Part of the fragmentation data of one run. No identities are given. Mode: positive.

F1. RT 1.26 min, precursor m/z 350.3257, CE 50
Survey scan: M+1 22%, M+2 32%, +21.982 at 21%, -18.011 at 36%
[60.6372 100.0]
[136.7112 88.9]
[179.1083 87.2]

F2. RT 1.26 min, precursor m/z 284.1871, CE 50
[93.8240 88.6]
[94.6022 100.0]
[126.4986 95.1]
[141.8526 98.5]
[279.4598 94.1]

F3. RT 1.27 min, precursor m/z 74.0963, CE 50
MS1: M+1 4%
[46.0650 10.4]
[74.0963 100.0]

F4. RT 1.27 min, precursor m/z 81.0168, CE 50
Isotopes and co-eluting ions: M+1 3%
[42.0338 2.7]
[63.0063 13.2]
[65.9935 21.8]
[81.0169 100.0]

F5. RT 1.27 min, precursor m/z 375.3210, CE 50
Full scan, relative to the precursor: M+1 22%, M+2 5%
[51.8910 72.2]
[60.9798 71.0]
[95.0709 65.6]
[130.7134 100.0]
[189.3027 79.1]

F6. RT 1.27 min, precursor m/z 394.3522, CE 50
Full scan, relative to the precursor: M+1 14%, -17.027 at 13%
[88.1788 75.3]
[175.1557 69.9]
[263.6756 66.4]
[323.2562 100.0]

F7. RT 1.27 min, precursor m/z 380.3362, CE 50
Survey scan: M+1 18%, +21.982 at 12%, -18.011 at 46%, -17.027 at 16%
[58.2166 89.6]
[125.9245 100.0]
[171.7696 89.6]

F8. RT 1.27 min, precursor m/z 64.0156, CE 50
[46.8238 96.8]
[47.1699 100.0]

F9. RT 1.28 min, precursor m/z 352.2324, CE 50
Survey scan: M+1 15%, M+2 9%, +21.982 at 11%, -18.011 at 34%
[104.5676 94.1]
[180.3028 82.2]
[194.6443 100.0]
[214.0098 93.4]

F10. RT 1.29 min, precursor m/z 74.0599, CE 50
[46.0650 100.0]
[74.0600 8.2]

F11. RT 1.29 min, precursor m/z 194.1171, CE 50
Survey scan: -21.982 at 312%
[95.9707 59.5]
[97.9047 65.3]
[135.0442 100.0]
[194.1178 67.1]

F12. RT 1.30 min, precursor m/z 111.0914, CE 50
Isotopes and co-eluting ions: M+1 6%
[70.0651 16.7]
[111.0915 100.0]

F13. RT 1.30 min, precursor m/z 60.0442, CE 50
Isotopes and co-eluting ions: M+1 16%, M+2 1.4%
[42.0338 1.2]
[43.0178 35.0]
[60.0443 100.0]

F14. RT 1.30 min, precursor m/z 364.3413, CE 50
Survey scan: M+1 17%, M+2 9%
[59.6546 78.5]
[68.4999 82.7]
[103.2093 80.7]
[104.1372 97.1]
[123.5207 78.8]
[129.6412 89.0]
[130.6111 100.0]
[141.7501 79.3]
[283.7259 78.7]

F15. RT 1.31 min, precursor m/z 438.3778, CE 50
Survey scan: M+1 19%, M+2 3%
[82.1066 50.7]
[89.0598 100.0]
[133.0862 56.7]
[164.8471 51.4]
[169.1029 53.4]

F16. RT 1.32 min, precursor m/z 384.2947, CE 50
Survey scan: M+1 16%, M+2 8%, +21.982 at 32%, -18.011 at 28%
[57.5501 61.2]
[59.0490 100.0]
[82.4215 72.2]
[142.3402 73.2]
[147.5148 67.6]
[218.5617 64.3]
[271.2148 71.5]
[330.0677 63.1]

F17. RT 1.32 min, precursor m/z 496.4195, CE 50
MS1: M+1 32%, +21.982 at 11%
[89.0596 100.0]
[106.9311 71.6]
[184.0724 82.9]
[332.5312 92.6]

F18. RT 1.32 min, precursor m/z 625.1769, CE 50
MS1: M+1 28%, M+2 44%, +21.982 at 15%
[100.9155 23.6]
[239.8765 25.7]
[493.1380 100.0]
[506.1371 30.6]
[552.1503 88.8]
[565.1585 49.6]
[625.1786 63.2]

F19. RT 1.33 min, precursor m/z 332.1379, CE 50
[58.0650 41.0]
[91.0541 100.0]
[240.2683 27.3]

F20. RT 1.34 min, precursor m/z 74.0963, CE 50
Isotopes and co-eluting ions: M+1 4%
[46.0651 9.9]
[74.0964 100.0]

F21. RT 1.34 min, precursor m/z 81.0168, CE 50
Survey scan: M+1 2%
[42.0339 3.3]
[63.0064 13.0]
[64.0144 2.4]
[65.9936 20.8]
[81.0169 100.0]

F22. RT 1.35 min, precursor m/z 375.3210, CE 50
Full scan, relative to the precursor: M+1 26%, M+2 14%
[51.5570 83.5]
[75.4709 77.5]
[94.5857 80.6]
[104.1652 91.7]
[202.3320 84.4]
[219.7310 100.0]
[275.6800 87.5]

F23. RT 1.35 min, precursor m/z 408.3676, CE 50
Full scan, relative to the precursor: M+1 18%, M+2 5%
[69.2292 89.1]
[108.7632 99.9]
[140.0267 100.0]
[145.9214 90.0]
[165.6065 88.0]
[172.3703 99.2]
[263.5424 98.8]

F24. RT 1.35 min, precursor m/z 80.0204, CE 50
[42.0338 37.9]
[62.0141 67.9]
[63.9978 58.1]
[64.9972 61.1]
[65.0012 82.2]
[80.0206 100.0]

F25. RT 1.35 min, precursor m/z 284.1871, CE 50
[58.7962 84.2]
[97.9090 86.0]
[105.7462 86.5]
[137.8129 100.0]

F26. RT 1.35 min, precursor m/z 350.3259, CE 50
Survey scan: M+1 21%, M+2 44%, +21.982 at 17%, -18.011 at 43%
[53.3383 79.0]
[174.4953 82.6]
[214.2203 93.1]
[273.1235 93.9]
[336.5567 100.0]

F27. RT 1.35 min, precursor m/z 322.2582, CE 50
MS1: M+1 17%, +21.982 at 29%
[62.4065 89.0]
[69.3362 87.1]
[71.5210 93.1]
[81.3449 88.4]
[95.9311 83.9]
[195.7033 100.0]
[239.4908 89.3]
[253.5295 91.1]

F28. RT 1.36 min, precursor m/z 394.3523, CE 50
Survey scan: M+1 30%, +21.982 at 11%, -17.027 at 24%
[76.1529 91.9]
[89.0595 100.0]
[91.0598 82.7]
[102.1879 82.5]
[132.1924 77.1]
[154.6938 80.0]
[249.9921 80.7]

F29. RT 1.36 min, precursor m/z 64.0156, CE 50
[41.8150 90.9]
[42.5536 94.1]
[43.8374 89.8]
[45.0313 100.0]
[47.0359 87.4]
[47.8140 97.0]
[48.1624 85.1]
[50.9402 85.1]
[56.0991 98.1]
[56.5075 89.6]

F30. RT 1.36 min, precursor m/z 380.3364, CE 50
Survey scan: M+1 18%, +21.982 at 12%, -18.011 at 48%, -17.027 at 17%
[63.0683 86.2]
[186.3108 100.0]
[228.5814 76.5]
[244.2747 86.9]
[283.0370 85.2]

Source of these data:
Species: Homo sapiens (uninfected)
MS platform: Thermo Orbitrap Exploris 240
Material: red blood cells
Treatment: vehicle (DMSO)
Time: 12 h
Health: uninfected
Sample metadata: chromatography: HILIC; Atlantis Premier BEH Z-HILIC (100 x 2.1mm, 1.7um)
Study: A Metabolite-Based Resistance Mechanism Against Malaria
